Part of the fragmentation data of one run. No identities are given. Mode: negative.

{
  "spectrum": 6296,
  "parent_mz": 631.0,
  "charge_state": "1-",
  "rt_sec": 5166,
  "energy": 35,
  "mz": [281.0, 330.9, 431.1, 612.4, 613.4, 584.2, 611.4, 381.0, 598.6, 255.4, 499.2, 551.6, 495.4, 548.0],
  "intensity": [999, 952, 892, 754, 580, 565, 432, 300, 247, 228, 210, 207, 194, 189]
}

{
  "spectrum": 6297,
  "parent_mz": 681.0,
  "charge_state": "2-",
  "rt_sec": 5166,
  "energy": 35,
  "mz": [662.6, 660.8, 331.1, 381.3, 671.1, 589.1, 281.1, 612.1, 644.1, 270.8, 318.9, 606.5, 644.7, 251.3],
  "intensity": [999, 955, 647, 602, 543, 479, 444, 351, 349, 340, 335, 334, 332, 330]
}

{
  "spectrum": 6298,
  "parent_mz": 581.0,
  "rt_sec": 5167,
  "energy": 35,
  "mz": [563.4, 562.3, 331.1, 381.0, 521.4, 536.0, 537.4, 281.1, 497.0, 269.0, 168.9, 475.5, 507.6, 512.2],
  "intensity": [999, 848, 737, 647, 587, 562, 554, 408, 376, 331, 317, 309, 269, 268]
}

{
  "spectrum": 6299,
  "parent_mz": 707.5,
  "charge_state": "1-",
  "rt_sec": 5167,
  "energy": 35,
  "mz": [278.6, 279.4, 280.3, 277.2, 689.6, 690.5, 664.2, 446.0, 456.5, 323.2, 448.2, 484.2, 645.1, 639.9],
  "intensity": [999, 973, 868, 627, 253, 245, 186, 160, 129, 125, 117, 114, 100, 98]
}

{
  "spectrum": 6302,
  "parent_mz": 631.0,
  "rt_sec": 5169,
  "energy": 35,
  "mz": [331.1, 281.1, 431.1, 612.5, 381.0, 584.3, 611.0, 594.3, 595.4, 519.7, 565.0, 230.8, 585.2, 332.4],
  "intensity": [999, 916, 887, 711, 677, 412, 369, 310, 309, 301, 285, 239, 236, 232]
}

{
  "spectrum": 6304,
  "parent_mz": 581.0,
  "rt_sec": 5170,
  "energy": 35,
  "mz": [331.1, 563.1, 381.1, 562.2, 545.4, 536.5, 537.5, 521.2, 512.8, 281.1, 342.3, 371.2, 319.1, 367.5],
  "intensity": [999, 803, 596, 424, 389, 352, 329, 265, 251, 238, 232, 200, 170, 167]
}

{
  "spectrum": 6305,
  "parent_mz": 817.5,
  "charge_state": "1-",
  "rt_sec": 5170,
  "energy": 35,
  "mz": [538.5, 537.3, 562.4, 539.2, 561.4, 774.7, 772.0, 800.6, 782.0, 563.5, 327.4, 579.6, 692.5, 798.1],
  "intensity": [999, 676, 445, 288, 273, 127, 114, 93, 81, 79, 71, 70, 51, 49]
}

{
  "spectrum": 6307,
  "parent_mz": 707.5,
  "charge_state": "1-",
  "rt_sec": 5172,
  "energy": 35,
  "mz": [279.3, 277.3, 661.2, 445.3, 447.2, 688.9, 662.7, 689.8, 687.1, 634.0, 645.2, 647.6, 578.2, 261.2],
  "intensity": [999, 519, 88, 79, 73, 57, 38, 35, 31, 27, 27, 27, 26, 25]
}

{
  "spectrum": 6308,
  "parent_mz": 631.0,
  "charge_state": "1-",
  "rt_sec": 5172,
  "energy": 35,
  "mz": [612.6, 584.3, 331.1, 431.2, 381.0, 586.3, 585.1, 319.0, 368.9, 315.4, 281.1, 485.4, 613.4, 546.4],
  "intensity": [999, 793, 790, 754, 708, 644, 629, 564, 484, 471, 459, 432, 427, 401]
}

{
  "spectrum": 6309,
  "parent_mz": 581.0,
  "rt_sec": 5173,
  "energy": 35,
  "mz": [562.6, 563.5, 537.3, 477.2, 521.0, 518.4, 535.2, 381.2, 540.9, 501.3, 519.5, 536.4, 281.1, 331.2],
  "intensity": [999, 768, 604, 394, 301, 299, 295, 283, 267, 265, 261, 254, 247, 239]
}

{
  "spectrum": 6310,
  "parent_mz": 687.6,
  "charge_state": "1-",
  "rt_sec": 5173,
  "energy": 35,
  "mz": [641.7, 669.3, 670.5, 648.4, 638.9, 449.0, 299.6, 667.1, 393.4, 297.3, 599.5, 643.6, 651.3, 447.2],
  "intensity": [999, 238, 139, 114, 110, 94, 77, 76, 75, 66, 65, 56, 45, 40]
}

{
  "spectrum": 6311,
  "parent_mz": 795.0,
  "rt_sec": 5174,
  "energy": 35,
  "mz": [730.9, 748.5, 775.0, 777.2, 464.3],
  "intensity": [999, 162, 36, 34, 23]
}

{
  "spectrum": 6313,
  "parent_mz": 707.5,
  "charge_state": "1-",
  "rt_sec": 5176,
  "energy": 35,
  "mz": [279.3, 277.2, 445.2, 447.3, 663.4, 446.6, 688.4, 689.4, 643.1, 671.1, 661.5, 687.2, 674.4, 690.5],
  "intensity": [999, 661, 194, 121, 55, 52, 40, 37, 34, 33, 32, 30, 28, 28]
}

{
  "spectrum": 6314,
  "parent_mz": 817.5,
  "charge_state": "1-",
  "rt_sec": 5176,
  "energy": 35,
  "mz": [537.5, 561.4, 562.3, 797.0, 538.4, 555.4, 772.7, 800.5, 799.4, 454.8, 771.3, 255.5],
  "intensity": [999, 438, 112, 89, 75, 61, 54, 49, 43, 33, 23, 21]
}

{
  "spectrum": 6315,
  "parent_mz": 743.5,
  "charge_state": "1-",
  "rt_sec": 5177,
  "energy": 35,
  "mz": [680.9, 508.3, 509.4, 277.3, 507.2, 280.4, 255.4, 724.9, 278.4, 727.1, 490.4, 415.4, 677.3],
  "intensity": [999, 326, 288, 83, 72, 50, 48, 47, 42, 37, 28, 26, 23]
}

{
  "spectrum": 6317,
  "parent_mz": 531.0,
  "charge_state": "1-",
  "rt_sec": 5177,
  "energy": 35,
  "mz": [512.6, 281.1, 331.2, 513.6, 499.8, 484.6, 461.5, 381.1, 494.2, 469.3, 434.3, 169.1, 318.9, 323.3],
  "intensity": [999, 949, 725, 681, 508, 407, 376, 284, 262, 243, 230, 213, 203, 201]
}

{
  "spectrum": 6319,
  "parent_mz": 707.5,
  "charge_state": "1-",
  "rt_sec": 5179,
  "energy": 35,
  "mz": [279.2, 277.3, 445.4, 447.2, 671.1, 689.4, 686.8, 429.1, 698.3, 667.0],
  "intensity": [999, 512, 131, 90, 55, 46, 38, 28, 25, 20]
}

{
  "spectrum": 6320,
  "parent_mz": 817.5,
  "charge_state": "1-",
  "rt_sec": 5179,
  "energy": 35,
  "mz": [537.3, 561.3, 538.3, 814.7, 562.4, 466.1, 555.0, 743.6, 799.6, 579.5, 564.9, 770.9, 605.2, 775.8],
  "intensity": [999, 591, 87, 42, 39, 34, 33, 31, 29, 28, 25, 23, 22, 21]
}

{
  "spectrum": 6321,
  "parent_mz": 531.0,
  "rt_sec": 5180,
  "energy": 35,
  "mz": [331.1, 381.1, 512.4, 486.9, 513.5, 494.4, 509.2, 487.7, 281.1, 463.6, 382.5, 495.4, 484.3, 496.3],
  "intensity": [999, 730, 562, 478, 393, 378, 267, 226, 214, 188, 175, 166, 165, 153]
}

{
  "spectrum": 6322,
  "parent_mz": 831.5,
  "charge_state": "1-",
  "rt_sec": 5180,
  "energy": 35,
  "mz": [391.4, 553.4, 255.2, 279.2, 787.7, 789.3, 297.0, 812.9, 748.9, 704.9, 773.4, 517.5, 575.5, 549.4],
  "intensity": [999, 727, 418, 369, 364, 292, 273, 254, 215, 201, 194, 193, 175, 171]
}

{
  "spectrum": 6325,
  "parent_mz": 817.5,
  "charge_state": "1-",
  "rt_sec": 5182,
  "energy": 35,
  "mz": [537.3, 561.4, 538.2, 562.5, 799.7, 799.0, 579.4, 780.9, 747.6, 775.9, 748.8, 574.7, 771.3, 773.1],
  "intensity": [999, 400, 162, 116, 63, 42, 39, 35, 35, 34, 33, 32, 29, 26]
}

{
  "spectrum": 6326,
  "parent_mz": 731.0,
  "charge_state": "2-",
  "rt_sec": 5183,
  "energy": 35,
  "mz": [325.3, 423.5, 269.1, 684.2, 293.5, 671.2, 331.3, 255.3, 700.0, 599.0, 531.0, 281.1, 644.6, 230.8],
  "intensity": [999, 365, 332, 309, 299, 251, 229, 212, 191, 184, 167, 166, 157, 144]
}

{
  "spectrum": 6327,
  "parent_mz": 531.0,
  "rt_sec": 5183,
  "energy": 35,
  "mz": [331.0, 381.1, 281.0, 169.0, 512.7, 241.0, 487.4, 484.8, 486.3, 513.5, 516.3, 341.3, 471.7, 510.9],
  "intensity": [999, 579, 577, 463, 374, 344, 307, 298, 282, 235, 220, 214, 212, 204]
}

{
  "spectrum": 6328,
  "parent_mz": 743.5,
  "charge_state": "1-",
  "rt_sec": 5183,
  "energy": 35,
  "mz": [680.9, 508.3, 509.3, 507.4, 279.2, 280.3, 727.3, 725.0, 699.6, 278.2, 413.2, 255.4, 701.2, 657.8],
  "intensity": [999, 385, 243, 147, 95, 73, 52, 47, 45, 39, 34, 28, 25, 25]
}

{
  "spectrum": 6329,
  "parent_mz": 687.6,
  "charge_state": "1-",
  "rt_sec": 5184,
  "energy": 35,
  "mz": [641.8, 641.1, 672.4, 669.5, 648.1, 647.0, 643.5, 623.2, 329.1, 557.3, 667.1, 281.3, 604.0, 315.2],
  "intensity": [999, 233, 137, 96, 82, 57, 54, 48, 43, 39, 36, 33, 30, 28]
}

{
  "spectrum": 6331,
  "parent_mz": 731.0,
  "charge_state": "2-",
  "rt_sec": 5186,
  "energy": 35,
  "mz": [325.3, 293.2, 281.1, 255.4, 381.1, 423.4, 331.1, 479.1, 249.0, 565.2, 494.3, 712.0, 711.2, 715.4],
  "intensity": [999, 573, 413, 306, 201, 199, 194, 185, 180, 158, 124, 123, 117, 114]
}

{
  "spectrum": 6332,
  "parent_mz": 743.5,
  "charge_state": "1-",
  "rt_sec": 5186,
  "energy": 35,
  "mz": [681.0, 508.3, 509.4, 507.3, 280.2, 727.6, 484.2, 725.3, 413.5, 255.3, 277.4, 414.2, 699.5, 681.9],
  "intensity": [999, 332, 247, 165, 67, 66, 54, 39, 37, 37, 36, 36, 34, 28]
}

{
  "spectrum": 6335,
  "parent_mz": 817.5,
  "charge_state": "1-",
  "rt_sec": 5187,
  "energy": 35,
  "mz": [538.3, 537.4, 772.2, 562.5, 561.5, 580.4, 539.4, 597.2, 805.2, 799.0, 735.1, 618.3, 243.2, 682.9],
  "intensity": [999, 454, 429, 425, 373, 178, 168, 106, 97, 85, 73, 57, 57, 54]
}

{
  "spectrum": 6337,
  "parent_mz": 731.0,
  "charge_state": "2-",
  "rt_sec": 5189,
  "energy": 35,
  "mz": [325.3, 331.0, 293.0, 381.0, 255.3, 695.5, 713.4, 711.1, 413.2, 275.4, 281.0, 715.5, 513.3, 685.3],
  "intensity": [999, 499, 359, 286, 281, 279, 243, 194, 159, 156, 151, 145, 136, 123]
}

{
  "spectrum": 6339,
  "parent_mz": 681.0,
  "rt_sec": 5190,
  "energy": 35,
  "mz": [634.9, 662.6, 419.3, 330.8, 409.1, 644.3, 634.1, 617.4, 280.8, 403.4, 255.6, 663.4, 642.2, 660.6],
  "intensity": [999, 988, 926, 893, 847, 803, 767, 756, 730, 707, 673, 632, 576, 569]
}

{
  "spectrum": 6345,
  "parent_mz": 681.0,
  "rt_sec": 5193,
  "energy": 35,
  "mz": [281.0, 634.6, 331.0, 480.9, 637.4, 645.8, 663.3, 250.8, 662.6, 381.1, 607.1, 427.2, 657.5, 620.7],
  "intensity": [999, 971, 883, 568, 525, 470, 459, 459, 445, 433, 417, 333, 313, 310]
}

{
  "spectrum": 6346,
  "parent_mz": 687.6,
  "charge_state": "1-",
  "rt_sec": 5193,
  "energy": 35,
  "mz": [641.5, 667.2, 670.0, 651.5, 678.5, 642.4, 520.7, 582.9, 669.1, 647.1, 313.0, 432.9],
  "intensity": [999, 115, 42, 41, 38, 37, 36, 34, 31, 28, 26, 23]
}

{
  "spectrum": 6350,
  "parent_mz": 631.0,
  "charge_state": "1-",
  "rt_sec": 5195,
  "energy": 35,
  "mz": [330.9, 381.1, 281.0, 593.2, 431.1, 587.5, 586.5, 584.4, 369.1, 612.4, 219.2, 597.0, 319.0, 589.0],
  "intensity": [999, 931, 778, 448, 398, 346, 322, 251, 235, 232, 230, 217, 191, 167]
}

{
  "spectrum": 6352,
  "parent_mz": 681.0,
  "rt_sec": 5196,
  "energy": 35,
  "mz": [662.7, 592.4, 319.2, 219.0, 612.1, 635.2, 663.3, 619.5, 601.3, 637.2, 253.5, 277.3, 623.7, 583.3],
  "intensity": [999, 900, 776, 773, 739, 681, 678, 589, 508, 488, 470, 414, 413, 382]
}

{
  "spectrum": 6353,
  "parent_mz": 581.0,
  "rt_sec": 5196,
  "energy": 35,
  "mz": [563.5, 281.0, 544.4, 521.5, 534.4, 513.3, 381.0, 565.6, 537.0, 562.6, 331.1, 550.6, 507.4, 553.6],
  "intensity": [999, 831, 424, 401, 381, 370, 368, 326, 298, 292, 289, 260, 230, 221]
}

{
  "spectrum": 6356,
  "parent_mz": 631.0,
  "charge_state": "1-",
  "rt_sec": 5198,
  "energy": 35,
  "mz": [281.1, 331.1, 381.2, 586.6, 587.8, 319.0, 585.2, 613.4, 612.6, 567.2, 590.8, 551.7, 431.1, 229.3],
  "intensity": [999, 402, 377, 309, 297, 263, 245, 227, 181, 133, 122, 113, 113, 110]
}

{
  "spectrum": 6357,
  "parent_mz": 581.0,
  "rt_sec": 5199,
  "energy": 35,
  "mz": [281.1, 331.0, 562.3, 380.9, 563.5, 534.3, 561.2, 537.3, 519.7, 492.5, 269.1, 169.1, 521.3, 536.4],
  "intensity": [999, 514, 473, 463, 417, 377, 361, 358, 256, 195, 194, 190, 187, 178]
}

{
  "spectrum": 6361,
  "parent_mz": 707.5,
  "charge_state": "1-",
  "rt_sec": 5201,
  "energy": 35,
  "mz": [279.3, 277.3, 663.6, 689.2, 445.3, 447.1, 689.9, 427.3, 671.6, 664.6, 429.4, 512.0, 278.7, 645.9],
  "intensity": [999, 877, 139, 125, 116, 98, 48, 48, 41, 39, 37, 36, 33, 32]
}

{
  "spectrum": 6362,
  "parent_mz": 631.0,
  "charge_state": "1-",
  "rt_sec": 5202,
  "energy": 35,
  "mz": [281.1, 331.2, 431.2, 381.1, 611.0, 612.4, 584.9, 593.9, 576.0, 369.1, 586.5, 571.4, 269.3, 219.0],
  "intensity": [999, 770, 686, 563, 468, 465, 332, 319, 314, 304, 297, 269, 245, 213]
}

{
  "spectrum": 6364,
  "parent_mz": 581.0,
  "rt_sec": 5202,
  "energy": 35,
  "mz": [563.5, 562.5, 534.6, 281.1, 519.5, 551.5, 331.0, 537.5, 465.6, 381.2, 561.0, 502.1, 536.4, 439.1],
  "intensity": [999, 979, 952, 832, 745, 634, 602, 492, 491, 422, 385, 362, 358, 356]
}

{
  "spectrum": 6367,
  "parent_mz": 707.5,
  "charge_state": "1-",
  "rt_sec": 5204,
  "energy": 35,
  "mz": [279.2, 277.4, 445.3, 447.5, 689.0, 627.5, 643.8, 661.5, 543.0, 357.3, 535.8, 615.9],
  "intensity": [999, 421, 128, 121, 53, 31, 26, 25, 24, 24, 21, 20]
}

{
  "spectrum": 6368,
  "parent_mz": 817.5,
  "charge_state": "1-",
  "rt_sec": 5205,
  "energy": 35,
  "mz": [537.4, 561.4, 538.3, 799.3, 562.5, 482.4, 315.1, 555.4, 579.4, 800.1, 458.2, 797.0, 516.7, 487.6],
  "intensity": [999, 583, 134, 83, 66, 62, 55, 42, 35, 35, 31, 30, 26, 22]
}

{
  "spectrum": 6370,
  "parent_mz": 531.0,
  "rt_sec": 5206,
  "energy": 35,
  "mz": [331.1, 513.2, 494.1, 281.1, 486.5, 470.9, 472.1, 435.3, 381.2, 457.1, 496.0, 512.4, 379.1, 479.4],
  "intensity": [999, 802, 739, 494, 395, 362, 356, 307, 304, 278, 267, 253, 245, 226]
}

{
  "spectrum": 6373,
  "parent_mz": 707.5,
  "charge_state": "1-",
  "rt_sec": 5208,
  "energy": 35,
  "mz": [279.2, 277.3, 663.1, 689.8, 447.3, 688.9, 661.1, 647.6, 669.0, 275.1, 521.2, 687.2, 670.6, 516.7],
  "intensity": [999, 854, 81, 75, 72, 69, 59, 45, 42, 40, 35, 33, 29, 26]
}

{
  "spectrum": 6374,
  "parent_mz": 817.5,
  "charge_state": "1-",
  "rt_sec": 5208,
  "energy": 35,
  "mz": [537.3, 561.4, 538.4, 799.5, 777.3, 562.5, 579.4, 555.3, 299.2, 733.7, 771.7, 649.0, 363.0, 533.3],
  "intensity": [999, 514, 118, 83, 43, 40, 36, 33, 30, 29, 28, 27, 26, 24]
}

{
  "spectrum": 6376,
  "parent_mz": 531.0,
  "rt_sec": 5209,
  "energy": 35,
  "mz": [331.0, 281.0, 512.6, 513.4, 381.0, 484.9, 486.9, 434.4, 511.0, 387.1, 451.5, 394.1, 515.4, 463.2],
  "intensity": [999, 981, 913, 639, 493, 493, 439, 352, 341, 312, 303, 290, 286, 279]
}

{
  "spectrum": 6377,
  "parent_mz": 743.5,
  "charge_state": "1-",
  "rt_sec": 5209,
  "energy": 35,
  "mz": [681.0, 508.3, 509.4, 507.2, 724.9, 280.4, 727.2, 255.1, 256.1, 414.5, 253.3, 315.0, 413.5, 637.4],
  "intensity": [999, 614, 390, 164, 80, 80, 70, 65, 56, 46, 46, 42, 37, 36]
}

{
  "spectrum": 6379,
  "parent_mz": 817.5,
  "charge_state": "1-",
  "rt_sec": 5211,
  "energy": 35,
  "mz": [537.3, 561.4, 538.4, 750.0, 555.4, 781.5, 775.5, 562.4, 799.6, 579.0, 573.6, 485.5, 486.3, 770.3],
  "intensity": [999, 431, 114, 50, 48, 43, 42, 35, 33, 30, 24, 22, 22, 20]
}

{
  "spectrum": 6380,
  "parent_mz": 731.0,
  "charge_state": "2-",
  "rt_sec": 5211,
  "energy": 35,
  "mz": [325.2, 293.3, 687.3, 255.2, 489.5, 280.9, 275.4, 454.5, 421.5, 542.2, 581.4, 694.3, 684.2, 479.1],
  "intensity": [999, 553, 552, 324, 321, 263, 224, 217, 213, 210, 194, 186, 165, 165]
}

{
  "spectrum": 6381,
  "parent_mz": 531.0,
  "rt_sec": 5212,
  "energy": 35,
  "mz": [494.3, 471.3, 486.2, 512.4, 513.4, 381.0, 483.7, 281.1, 487.3, 434.2, 330.7, 169.0, 282.1, 383.0],
  "intensity": [999, 953, 791, 774, 759, 678, 660, 638, 632, 610, 536, 519, 414, 379]
}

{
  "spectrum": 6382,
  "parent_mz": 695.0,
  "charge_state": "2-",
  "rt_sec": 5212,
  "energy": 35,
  "mz": [630.9, 676.6, 651.0, 675.1, 648.7, 279.1, 433.2, 534.4],
  "intensity": [999, 76, 53, 34, 29, 29, 28, 23]
}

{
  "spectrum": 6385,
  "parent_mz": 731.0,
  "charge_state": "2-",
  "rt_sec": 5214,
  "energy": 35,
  "mz": [325.3, 281.0, 293.2, 430.8, 255.3, 713.2, 331.2, 319.1, 531.1, 690.2, 712.3, 493.2, 438.6, 667.3],
  "intensity": [999, 527, 504, 466, 399, 370, 285, 258, 258, 232, 225, 225, 211, 204]
}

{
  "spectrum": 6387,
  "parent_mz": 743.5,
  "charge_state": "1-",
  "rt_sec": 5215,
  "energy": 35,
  "mz": [681.0, 508.4, 509.4, 507.4, 413.3, 725.1, 256.5, 649.3, 279.5, 277.3, 727.3, 726.6, 414.4, 467.5],
  "intensity": [999, 275, 230, 165, 78, 73, 67, 56, 45, 43, 41, 34, 31, 30]
}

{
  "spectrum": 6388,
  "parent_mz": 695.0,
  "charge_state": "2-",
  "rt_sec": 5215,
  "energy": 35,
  "mz": [630.9, 677.5, 676.4, 415.3, 632.0, 580.1, 279.3],
  "intensity": [999, 62, 50, 28, 27, 25, 24]
}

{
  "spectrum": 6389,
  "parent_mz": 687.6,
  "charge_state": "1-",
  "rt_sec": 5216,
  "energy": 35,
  "mz": [641.8, 641.1, 587.2, 600.3, 669.6, 629.4, 619.4, 313.3, 479.1, 603.2, 494.9, 613.5, 449.0, 627.3],
  "intensity": [999, 138, 83, 69, 62, 60, 54, 39, 34, 33, 31, 31, 29, 27]
}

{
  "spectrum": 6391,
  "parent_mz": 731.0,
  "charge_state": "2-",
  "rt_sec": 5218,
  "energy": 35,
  "mz": [325.3, 293.2, 233.1, 687.8, 255.5, 715.6, 269.0, 531.1, 275.3, 711.0, 481.0, 308.3, 281.2, 713.5],
  "intensity": [999, 674, 439, 405, 396, 387, 374, 351, 298, 289, 276, 269, 242, 241]
}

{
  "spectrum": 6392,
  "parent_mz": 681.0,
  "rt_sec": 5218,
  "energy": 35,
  "mz": [281.1, 595.2, 366.4, 319.1, 279.3, 642.2, 644.6, 481.1, 599.1, 636.8, 660.9, 663.6, 662.1, 640.9],
  "intensity": [999, 663, 371, 324, 303, 302, 285, 270, 238, 237, 234, 228, 212, 209]
}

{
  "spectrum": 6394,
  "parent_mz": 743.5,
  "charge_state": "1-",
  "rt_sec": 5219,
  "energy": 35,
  "mz": [681.0, 508.3, 509.3, 507.3, 279.4, 701.3, 254.8, 727.7, 256.3, 677.3, 485.1, 688.0, 545.2, 277.7],
  "intensity": [999, 369, 289, 121, 57, 41, 35, 35, 34, 30, 29, 28, 27, 26]
}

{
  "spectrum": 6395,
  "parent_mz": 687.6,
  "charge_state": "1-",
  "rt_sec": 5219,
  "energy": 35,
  "mz": [641.7, 641.1, 667.2, 539.7, 583.2, 669.3, 391.4, 619.3, 400.3, 225.3, 629.4, 575.2, 590.4, 599.4],
  "intensity": [999, 107, 63, 46, 43, 40, 40, 37, 35, 32, 29, 28, 25, 24]
}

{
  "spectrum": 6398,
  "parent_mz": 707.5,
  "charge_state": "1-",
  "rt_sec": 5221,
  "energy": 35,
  "mz": [279.3, 277.3, 280.3, 278.6, 445.4, 664.0, 689.2, 662.0, 690.2, 646.8, 446.1, 447.3, 640.1, 558.6],
  "intensity": [999, 638, 401, 255, 187, 184, 126, 103, 103, 94, 92, 75, 70, 67]
}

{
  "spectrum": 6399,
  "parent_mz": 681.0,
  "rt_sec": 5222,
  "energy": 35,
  "mz": [637.1, 662.6, 481.4, 663.5, 661.1, 269.1, 495.6, 281.0, 594.9, 499.4, 431.2, 607.4, 538.0, 483.3],
  "intensity": [999, 948, 712, 679, 653, 544, 507, 317, 309, 297, 290, 289, 261, 261]
}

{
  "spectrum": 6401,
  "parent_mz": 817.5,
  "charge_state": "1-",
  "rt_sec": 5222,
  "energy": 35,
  "mz": [538.4, 537.3, 561.3, 562.3, 772.2, 563.5, 800.2, 798.1, 255.4, 757.7, 756.9, 674.5, 399.3, 717.4],
  "intensity": [999, 634, 430, 353, 202, 173, 132, 114, 66, 61, 49, 49, 44, 44]
}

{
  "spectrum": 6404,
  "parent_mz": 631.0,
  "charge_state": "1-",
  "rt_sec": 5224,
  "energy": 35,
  "mz": [281.1, 331.2, 269.1, 583.8, 612.2, 584.7, 381.1, 430.9, 369.1, 481.0, 218.9, 611.0, 319.0, 591.4],
  "intensity": [999, 720, 519, 447, 414, 362, 340, 297, 276, 267, 243, 234, 218, 169]
}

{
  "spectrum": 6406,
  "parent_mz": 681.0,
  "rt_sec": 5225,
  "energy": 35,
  "mz": [634.5, 279.2, 644.1, 481.1, 635.4, 251.1, 577.1, 381.1, 298.3, 661.3, 663.7, 593.3, 649.3, 653.0],
  "intensity": [999, 789, 669, 575, 496, 456, 452, 429, 419, 406, 393, 390, 376, 360]
}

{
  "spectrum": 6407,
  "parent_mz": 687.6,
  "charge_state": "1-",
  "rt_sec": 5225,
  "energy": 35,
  "mz": [641.7, 669.2, 629.3, 643.5, 617.6, 672.2, 633.4, 667.2, 599.2, 687.2, 560.4, 423.2, 668.1, 404.9],
  "intensity": [999, 81, 58, 57, 53, 51, 49, 49, 48, 43, 41, 38, 35, 34]
}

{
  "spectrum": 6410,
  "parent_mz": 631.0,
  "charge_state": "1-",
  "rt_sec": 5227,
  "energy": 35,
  "mz": [281.0, 431.1, 612.6, 331.1, 381.1, 319.1, 586.9, 607.8, 611.1, 595.3, 572.1, 563.2, 613.5, 584.1],
  "intensity": [999, 957, 838, 825, 598, 531, 519, 480, 368, 347, 337, 305, 270, 269]
}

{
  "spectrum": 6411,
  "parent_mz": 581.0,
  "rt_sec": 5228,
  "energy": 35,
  "mz": [563.3, 281.1, 536.8, 331.2, 519.5, 562.1, 381.1, 518.8, 521.3, 534.1, 545.1, 503.4, 475.3, 511.5],
  "intensity": [999, 456, 330, 292, 282, 230, 226, 212, 197, 190, 187, 180, 145, 134]
}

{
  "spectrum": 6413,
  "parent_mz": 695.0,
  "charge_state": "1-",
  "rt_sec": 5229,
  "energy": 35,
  "mz": [631.0, 279.2, 530.1],
  "intensity": [999, 30, 21]
}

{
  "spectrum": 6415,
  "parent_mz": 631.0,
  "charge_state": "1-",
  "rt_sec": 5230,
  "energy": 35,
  "mz": [331.1, 281.0, 319.0, 431.0, 381.1, 594.4, 219.2, 585.5, 369.1, 611.3, 613.2, 279.3, 415.3, 571.6],
  "intensity": [999, 596, 470, 362, 352, 351, 313, 280, 260, 260, 243, 235, 156, 151]
}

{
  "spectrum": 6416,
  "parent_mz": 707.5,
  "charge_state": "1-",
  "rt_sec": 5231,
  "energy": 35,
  "mz": [279.3, 277.1, 445.3, 447.2, 689.3, 688.4, 663.3, 625.8, 684.8, 686.8],
  "intensity": [999, 684, 188, 82, 59, 54, 34, 33, 31, 26]
}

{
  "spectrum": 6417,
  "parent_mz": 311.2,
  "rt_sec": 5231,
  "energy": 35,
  "mz": [183.0, 184.1, 311.2, 293.2, 267.2, 247.2, 249.4, 239.1, 197.2, 198.2, 294.2, 185.2, 275.2, 209.2],
  "intensity": [999, 794, 553, 540, 231, 158, 113, 57, 50, 44, 35, 34, 34, 33]
}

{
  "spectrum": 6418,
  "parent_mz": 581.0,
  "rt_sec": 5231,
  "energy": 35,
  "mz": [563.4, 534.5, 562.5, 281.1, 331.1, 380.8, 537.5, 523.4, 495.6, 544.1, 284.2, 553.7, 545.2, 536.3],
  "intensity": [999, 595, 509, 290, 266, 235, 228, 226, 149, 141, 129, 121, 113, 108]
}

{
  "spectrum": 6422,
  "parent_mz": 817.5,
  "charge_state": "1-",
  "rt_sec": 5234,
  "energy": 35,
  "mz": [537.3, 561.4, 799.2, 538.4, 781.1, 800.2, 773.5, 687.6, 730.1, 749.2, 279.4],
  "intensity": [999, 487, 63, 44, 40, 38, 36, 29, 21, 21, 20]
}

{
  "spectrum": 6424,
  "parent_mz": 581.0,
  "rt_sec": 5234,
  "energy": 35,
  "mz": [562.3, 519.6, 563.0, 381.1, 331.1, 563.6, 535.5, 536.5, 518.5, 311.9, 479.4, 548.5, 280.9, 533.9],
  "intensity": [999, 992, 974, 862, 727, 562, 473, 451, 350, 287, 268, 258, 246, 246]
}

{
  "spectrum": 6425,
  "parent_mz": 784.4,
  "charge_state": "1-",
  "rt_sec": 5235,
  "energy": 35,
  "mz": [454.1, 455.2, 749.5, 739.2, 767.9, 411.2, 747.5, 415.3, 725.8, 699.7, 745.4, 309.0, 602.5, 620.9],
  "intensity": [999, 988, 474, 260, 149, 107, 97, 77, 76, 70, 61, 53, 46, 43]
}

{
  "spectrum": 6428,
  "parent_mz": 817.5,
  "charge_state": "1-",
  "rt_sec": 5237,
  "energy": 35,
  "mz": [537.3, 561.2, 538.4, 562.3, 797.1, 774.7, 798.9, 494.5, 728.9, 555.4],
  "intensity": [999, 352, 103, 92, 39, 30, 30, 26, 25, 24]
}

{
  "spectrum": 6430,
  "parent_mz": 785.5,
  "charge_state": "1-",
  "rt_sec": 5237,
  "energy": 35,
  "mz": [455.2, 454.1, 749.4, 739.4, 767.4, 440.1, 741.0, 639.3, 766.3, 417.3, 724.7, 666.6, 700.8, 628.3],
  "intensity": [999, 967, 704, 213, 135, 124, 119, 117, 110, 98, 85, 84, 82, 61]
}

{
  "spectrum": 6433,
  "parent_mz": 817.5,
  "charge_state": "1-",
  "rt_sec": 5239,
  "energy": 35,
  "mz": [537.2, 561.3, 538.2, 799.4, 798.7, 789.4, 579.5, 255.2, 381.5, 771.0, 757.8],
  "intensity": [999, 479, 113, 43, 38, 34, 33, 31, 25, 24, 23]
}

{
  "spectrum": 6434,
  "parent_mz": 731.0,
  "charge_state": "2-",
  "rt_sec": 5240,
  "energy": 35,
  "mz": [325.3, 255.2, 281.1, 712.6, 469.4, 667.1, 293.2, 684.5, 353.2, 479.4, 670.2, 687.2, 494.3, 423.3],
  "intensity": [999, 551, 427, 292, 256, 232, 216, 202, 199, 197, 185, 171, 169, 166]
}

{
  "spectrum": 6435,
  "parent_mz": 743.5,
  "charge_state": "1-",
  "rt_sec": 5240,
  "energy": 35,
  "mz": [681.0, 508.3, 509.3, 507.3, 724.9, 255.4, 727.4, 278.3, 413.2, 281.1, 279.2, 280.4, 256.4, 277.4],
  "intensity": [999, 317, 246, 118, 103, 63, 56, 50, 44, 38, 33, 31, 30, 29]
}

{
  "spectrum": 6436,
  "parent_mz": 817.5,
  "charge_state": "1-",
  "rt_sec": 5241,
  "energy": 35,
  "mz": [537.4, 562.4, 538.3, 561.3, 782.4, 800.1, 539.5, 772.4, 563.1, 714.1, 376.2, 758.2, 581.6, 748.2],
  "intensity": [999, 593, 544, 409, 272, 178, 137, 89, 72, 65, 58, 53, 44, 44]
}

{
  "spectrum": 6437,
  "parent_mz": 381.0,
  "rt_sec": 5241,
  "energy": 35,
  "mz": [363.3, 337.5, 319.4, 336.8, 362.4, 345.3, 321.2, 381.2, 313.3, 335.4, 309.1, 364.2, 295.2, 339.3],
  "intensity": [999, 963, 690, 577, 550, 455, 361, 263, 236, 223, 154, 145, 142, 117]
}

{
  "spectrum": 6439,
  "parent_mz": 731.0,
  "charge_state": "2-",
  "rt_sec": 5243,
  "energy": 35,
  "mz": [325.2, 255.2, 331.0, 293.3, 684.2, 493.2, 281.0, 691.6, 423.5, 381.0, 481.3, 667.4, 712.9, 731.3],
  "intensity": [999, 864, 556, 492, 447, 339, 303, 248, 232, 222, 213, 199, 189, 182]
}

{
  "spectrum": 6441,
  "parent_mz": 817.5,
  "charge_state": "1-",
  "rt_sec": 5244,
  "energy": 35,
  "mz": [538.4, 562.4, 537.4, 772.4, 561.3, 539.4, 782.6, 798.8, 756.7, 800.4, 774.2, 768.5, 563.3, 787.2],
  "intensity": [999, 837, 660, 344, 278, 171, 161, 158, 106, 103, 99, 81, 79, 79]
}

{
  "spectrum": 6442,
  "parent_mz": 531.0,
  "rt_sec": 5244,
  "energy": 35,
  "mz": [513.3, 281.1, 486.4, 331.0, 512.3, 471.4, 487.2, 272.9, 494.3, 479.3, 414.5, 495.4, 463.2, 469.6],
  "intensity": [999, 715, 509, 491, 365, 302, 288, 271, 255, 228, 228, 211, 200, 194]
}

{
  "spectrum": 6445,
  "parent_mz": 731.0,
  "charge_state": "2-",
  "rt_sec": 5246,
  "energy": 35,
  "mz": [325.2, 293.3, 281.2, 685.3, 715.7, 713.1, 431.2, 255.4, 662.7, 423.2, 674.5, 381.0, 699.0, 711.2],
  "intensity": [999, 709, 618, 544, 408, 369, 367, 360, 344, 333, 275, 272, 269, 263]
}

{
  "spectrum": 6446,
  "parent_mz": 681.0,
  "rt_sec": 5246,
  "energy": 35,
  "mz": [662.5, 663.5, 279.3, 281.0, 431.3, 381.2, 369.1, 612.2, 634.6, 609.6, 331.2, 618.6, 633.5, 584.4],
  "intensity": [999, 995, 773, 559, 529, 466, 441, 380, 373, 372, 302, 296, 264, 262]
}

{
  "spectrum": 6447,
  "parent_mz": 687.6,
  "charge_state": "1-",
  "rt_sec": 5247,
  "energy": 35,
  "mz": [641.7, 668.6, 643.4, 627.5, 626.1, 666.8, 655.5, 455.6, 687.8, 585.1, 405.5, 501.4],
  "intensity": [999, 127, 48, 42, 40, 39, 32, 31, 24, 24, 23, 21]
}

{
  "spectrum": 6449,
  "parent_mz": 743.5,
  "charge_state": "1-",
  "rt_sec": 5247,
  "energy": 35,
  "mz": [681.0, 509.3, 508.3, 279.4, 507.4, 280.5, 255.2, 278.3, 687.5, 491.2, 735.1, 725.0, 277.0, 515.2],
  "intensity": [999, 493, 328, 149, 129, 85, 52, 45, 40, 32, 31, 31, 25, 21]
}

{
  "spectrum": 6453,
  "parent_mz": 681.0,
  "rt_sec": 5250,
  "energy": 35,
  "mz": [663.3, 662.3, 279.4, 530.9, 634.2, 381.0, 331.0, 585.6, 387.4, 280.4, 644.4, 431.2, 595.3, 603.0],
  "intensity": [999, 876, 712, 685, 674, 554, 520, 406, 328, 326, 310, 299, 297, 288]
}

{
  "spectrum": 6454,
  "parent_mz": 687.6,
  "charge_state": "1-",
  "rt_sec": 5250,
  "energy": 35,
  "mz": [641.7, 669.2, 545.4, 357.5, 355.3, 625.4, 619.5, 405.2, 668.1, 553.6, 265.2, 463.2, 623.3, 583.0],
  "intensity": [999, 83, 49, 48, 44, 35, 30, 30, 29, 24, 23, 22, 22, 20]
}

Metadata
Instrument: LTQ-FT (Thermo Fisher Scientific)
Run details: blank or medium control
Title: LC-MS analysis of parsley
